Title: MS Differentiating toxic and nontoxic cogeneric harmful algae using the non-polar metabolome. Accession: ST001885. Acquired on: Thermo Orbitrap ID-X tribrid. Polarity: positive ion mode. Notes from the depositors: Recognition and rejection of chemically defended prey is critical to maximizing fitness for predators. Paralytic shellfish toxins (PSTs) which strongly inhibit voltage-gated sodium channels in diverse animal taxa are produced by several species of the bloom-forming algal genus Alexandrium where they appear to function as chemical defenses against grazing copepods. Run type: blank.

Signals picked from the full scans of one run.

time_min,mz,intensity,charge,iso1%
0.71,903.562,7.8e5,-,-
0.71,914.318,7.4e5,2,84
0.71,936.331,7.4e5,-,-
0.71,892.556,6.4e5,-,-
0.71,958.595,5.9e5,-,-
0.71,991.364,5.9e5,-,-
0.72,859.285,9.2e5,2,71
0.72,837.523,8.7e5,-,-
0.72,903.311,8.2e5,2,57
0.72,1213.079,7.4e5,1,44
0.72,1139.702,7.1e5,-,-
0.72,1154.043,7.1e5,3,122
0.72,881.298,7.0e5,2,56
0.72,925.325,6.8e5,2,75
0.72,837.272,6.8e5,-,-
0.72,947.338,6.8e5,-,-
0.72,925.575,6.6e5,-,-
0.72,969.351,6.5e5,-,-
0.72,936.582,6.4e5,-,-
0.72,1286.790,6.0e5,-,-
0.72,1227.755,6.0e5,3,119
0.72,682.230,6.0e5,-,-
0.72,870.543,5.7e5,2,66
0.72,1286.456,5.5e5,-,-
0.73,151.035,4.7e6,1,18
0.73,170.066,4.3e6,1,5
0.73,223.989,2.9e6,1,24
0.73,242.000,2.1e6,1,26
0.73,284.047,1.4e6,-,-
0.73,265.016,1.3e6,-,-
0.73,261.031,9.2e5,-,-
0.73,1183.728,8.9e5,3,109
0.73,337.969,7.4e5,-,-
0.73,859.536,6.9e5,-,-
0.73,848.279,6.6e5,-,-
0.73,157.058,6.0e5,-,-
0.73,286.044,5.7e5,-,-
0.74,254.987,1.4e6,-,-
0.74,274.018,1.3e6,-,-
0.74,231.971,9.9e5,-,-
0.74,658.411,8.9e5,2,64
0.74,263.989,8.8e5,-,-
0.74,256.984,8.7e5,-,-
0.74,680.425,8.1e5,2,78
0.74,1140.037,6.4e5,-,-
0.74,276.015,6.2e5,-,-
0.74,174.149,1.4e6,-,-
0.74,614.385,7.3e5,2,50
0.74,592.372,7.0e5,2,87
0.74,570.359,6.8e5,2,61
0.74,577.367,6.5e5,2,44
0.74,702.438,5.9e5,2,64
0.75,192.159,1.1e7,1,8
0.75,194.060,5.4e6,1,15
0.75,213.091,2.4e6,1,7
0.75,184.032,2.3e6,-,-
0.75,196.008,9.4e5,-,-
0.75,636.398,9.3e5,2,71
0.75,298.012,8.3e5,-,-
0.75,569.314,8.1e5,-,-
0.75,203.062,7.8e5,-,-
0.75,308.041,7.3e5,1,29
0.75,533.340,7.3e5,2,39
0.75,489.314,7.1e5,-,-
0.75,186.029,6.8e5,-,-
0.75,171.149,6.4e5,-,-
0.75,467.301,6.4e5,2,56
0.75,300.009,6.2e5,-,-
0.76,349.183,3.5e6,1,15
0.76,305.157,3.4e6,1,15
0.76,171.044,2.2e6,-,-
0.76,153.034,2.2e6,1,15
0.76,393.210,1.8e6,1,22
0.76,331.008,1.5e6,-,-
0.76,261.131,1.4e6,-,-
0.76,333.005,1.1e6,-,-
0.76,437.236,1.1e6,1,20
0.76,267.014,1.0e6,1,24
0.76,285.025,8.6e5,-,-
0.76,481.262,8.5e5,-,-
0.76,401.262,8.4e5,-,-
0.76,525.288,7.9e5,-,-
0.76,916.569,5.7e5,-,-
0.77,344.228,2.4e7,1,15
0.77,388.254,2.3e7,1,17
0.77,520.333,1.6e7,1,25
0.77,564.359,1.2e7,1,29
0.77,327.201,9.8e6,1,14
0.77,608.385,9.5e6,1,27
0.77,283.175,8.5e6,1,15
0.77,227.057,8.1e6,1,12
0.77,652.411,6.4e6,1,26
0.77,311.108,4.3e6,-,-
0.77,696.438,3.9e6,1,37
0.77,371.228,3.2e6,1,17
0.77,341.037,2.8e6,1,25
0.77,740.464,2.7e6,1,35
0.77,313.105,2.1e6,-,-
0.77,352.066,1.4e6,1,15
0.77,784.490,1.3e6,1,41
0.77,245.067,1.2e6,-,-
0.77,445.288,1.1e6,2,40
0.77,415.254,1.0e6,1,24
0.77,828.516,1.0e6,1,39
0.77,555.354,7.4e5,2,53
0.77,217.105,6.8e5,-,-
0.77,511.327,6.8e5,2,58
0.77,872.542,6.0e5,-,-
0.77,365.157,5.7e5,-,-
0.77,379.249,5.6e5,-,-
0.78,237.085,3.4e7,1,5
0.78,432.280,1.9e7,1,21
0.78,476.306,1.9e7,1,24
0.78,351.066,6.4e6,1,5
0.78,300.202,5.4e6,1,13
0.78,238.086,4.1e6,1,14
0.78,239.149,3.2e6,1,11
0.78,321.137,1.8e6,1,7
0.78,195.123,1.1e6,-,-
0.78,465.046,7.4e5,-,-
0.78,423.275,7.2e5,2,47
0.78,169.110,7.2e5,-,-
0.78,548.346,6.4e5,-,-
0.78,606.370,6.1e5,-,-
0.79,453.344,1.8e7,1,21
0.79,679.512,1.7e7,1,40
0.79,453.845,2.8e6,1,5
0.79,372.259,1.5e6,1,15
0.79,328.233,1.5e6,-,-
0.79,416.285,9.9e5,1,25
0.79,340.259,7.6e5,2,23
0.79,284.207,6.7e5,-,-
0.79,460.312,5.9e5,1,26
0.80,227.175,8.7e6,1,12
0.80,498.401,8.5e5,1,20
0.82,327.098,7.5e5,-,-
0.82,151.035,6.4e5,-,-
0.85,239.103,2.9e6,1,14
0.85,207.076,2.2e6,1,10
0.85,256.129,1.0e6,1,11
0.85,325.104,6.2e5,1,19
0.85,251.185,5.7e5,1,14
0.86,284.161,4.9e6,1,15
0.86,387.166,3.5e6,1,23
0.86,326.207,1.5e6,1,18
0.86,340.223,1.0e6,1,20
0.86,175.050,6.3e5,1,14
0.86,432.224,3.6e6,1,25
0.86,474.271,2.8e6,1,25
0.86,488.287,2.5e6,-,-
0.87,309.227,7.8e5,1,17
0.88,280.166,6.1e5,1,17
0.89,226.180,6.5e5,1,13
0.90,171.149,3.6e6,1,11
0.90,367.270,8.2e5,-,-
0.90,384.296,7.9e5,1,20
0.91,345.272,2.5e6,1,19
0.91,343.259,6.0e5,1,22
0.95,451.165,5.6e5,1,21
0.96,442.337,2.7e6,1,23
0.96,203.121,7.4e5,1,8
0.96,269.295,6.0e5,1,16
0.98,228.196,1.2e6,1,13
1.01,199.181,1.4e6,1,11
1.02,500.379,3.4e6,1,25
1.08,477.380,1.5e7,1,25
1.08,463.364,1.1e7,1,29
1.08,393.286,5.6e6,1,24
1.08,421.317,4.3e6,1,29
1.08,376.259,3.7e6,1,21
1.10,558.421,3.4e6,1,29
1.10,269.295,2.1e6,1,16
1.11,646.437,8.7e5,1,31
1.11,343.295,8.3e5,1,23
1.11,558.385,1.9e6,1,29
1.11,602.411,1.3e6,1,30
1.12,514.359,2.0e6,1,27
1.12,470.332,1.9e6,1,25
1.13,288.290,8.6e6,1,19
1.13,426.306,1.3e6,1,22
1.13,382.280,1.2e6,1,20
1.13,410.311,1.2e6,1,23
1.13,366.285,6.9e5,1,18
1.14,460.269,5.5e7,1,28
1.14,415.212,1.2e7,1,26
1.14,432.238,6.0e6,1,23
1.14,459.250,1.1e6,-,-
1.14,488.301,8.1e5,1,34
1.15,502.316,5.9e6,1,34
1.15,516.332,2.2e6,1,35
1.15,437.193,1.5e6,1,23
1.15,503.312,1.4e6,1,30
1.15,486.266,9.9e5,1,30
1.19,432.251,4.7e6,1,23
1.19,387.193,2.2e6,1,20
1.19,474.298,1.5e6,1,26
1.19,488.313,1.2e6,1,28
1.20,616.463,3.1e6,1,32
1.20,346.310,6.1e5,1,24
1.28,474.306,6.4e5,1,24
